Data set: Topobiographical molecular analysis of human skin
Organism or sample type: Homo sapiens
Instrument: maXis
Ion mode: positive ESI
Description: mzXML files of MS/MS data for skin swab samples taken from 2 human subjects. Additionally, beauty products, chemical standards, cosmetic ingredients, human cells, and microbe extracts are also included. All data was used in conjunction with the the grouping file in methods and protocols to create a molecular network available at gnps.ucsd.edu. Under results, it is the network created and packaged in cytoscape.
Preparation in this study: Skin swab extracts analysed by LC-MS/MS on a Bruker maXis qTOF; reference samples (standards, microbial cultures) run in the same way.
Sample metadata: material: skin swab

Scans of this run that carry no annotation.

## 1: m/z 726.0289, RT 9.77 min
m/e	relative abundance
115.111	0.104
117.090	0.051
173.153	0.114
231.193	0.056
337.106	0.053
381.110	0.088
405.310	0.041
714.041	0.046
715.043	0.061
722.549	0.596
723.054	1.000
723.555	0.504
724.056	0.197
726.032	0.330

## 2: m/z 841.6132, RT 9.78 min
m/e	relative abundance
115.111	0.153
117.090	0.134
159.136	0.129
173.152	0.255
175.135	0.073
185.139	0.081
226.952	0.097
231.199	0.204
233.170	0.140
487.330	0.118
838.632	0.791
839.135	0.683
839.634	0.648
841.610	1.000

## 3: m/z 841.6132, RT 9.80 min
m/e	relative abundance
115.113	0.143
117.090	0.109
173.152	0.279
233.172	0.129
263.246	0.073
309.284	0.063
365.142	0.068
427.296	0.075
430.293	0.075
838.632	0.937
839.138	0.828
839.284	0.080
839.639	0.524
841.616	1.000

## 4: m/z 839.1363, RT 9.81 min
m/e	relative abundance
115.075	0.064
115.113	0.121
117.088	0.140
173.153	0.132
226.948	0.058
231.195	0.099
345.908	0.070
819.675	0.060
834.708	0.078
834.995	0.064
836.622	0.058
837.579	0.070
837.632	0.084
839.137	1.000

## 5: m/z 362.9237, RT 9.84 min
m/e	relative abundance
105.032	0.614
105.902	0.050
106.035	0.172
107.968	0.093
129.051	0.066
145.027	0.053
158.962	0.061
163.073	1.000
164.077	0.479
219.115	0.069
226.952	0.122
243.098	0.132
259.092	0.058
358.804	0.061

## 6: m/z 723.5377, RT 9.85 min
m/e	relative abundance
115.111	0.874
117.092	0.639
173.151	1.000
226.954	0.286
231.192	0.538
283.265	0.857
284.268	0.277
365.136	0.395
369.261	0.404
381.110	0.605
714.550	0.504
719.879	0.504
720.637	0.404
721.555	0.353

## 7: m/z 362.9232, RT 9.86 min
m/e	relative abundance
105.033	0.356
106.037	0.169
129.986	0.049
158.965	0.047
163.074	1.000
164.077	0.351
207.038	0.052
226.950	0.086
243.100	0.229
319.292	0.068
343.144	0.057
347.271	0.057
348.319	0.049

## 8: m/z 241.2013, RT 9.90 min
m/e	relative abundance
105.032	0.075
123.115	0.070
130.969	0.061
133.082	0.045
141.146	0.045
152.984	0.042
163.072	0.068
177.035	0.047
200.936	0.043
221.082	0.040
221.236	0.045
234.049	0.043
239.128	0.038
241.203	1.000

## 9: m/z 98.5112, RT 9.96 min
m/e	relative abundance
89.007	1.000
90.009	0.867
91.005	0.767

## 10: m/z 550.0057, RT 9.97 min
m/e	relative abundance
115.958	0.267
133.969	0.071
453.951	0.073
508.982	0.073
526.484	0.087
526.991	1.000
527.491	0.188
527.990	0.160
529.992	0.093
530.497	0.087
538.499	0.642
539.000	0.243
539.499	0.158
545.509	0.057

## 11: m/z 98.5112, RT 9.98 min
m/e	relative abundance
90.007	1.000
91.007	0.688
95.886	0.350
95.958	0.300

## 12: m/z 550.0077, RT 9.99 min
m/e	relative abundance
115.958	0.200
133.968	0.117
508.983	0.131
526.990	1.000
527.493	0.207
527.997	0.127
529.485	0.164
536.994	0.190
537.495	0.131
538.500	0.726
539.001	0.499
539.494	0.125
545.948	0.117
550.001	0.194

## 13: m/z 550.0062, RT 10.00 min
m/e	relative abundance
115.958	0.108
525.996	0.083
526.990	1.000
527.488	0.228
527.994	0.072
529.494	0.103
536.999	0.089
537.504	0.088
538.499	0.659
538.997	0.292
539.498	0.139
539.999	0.081
540.498	0.127
550.000	0.134
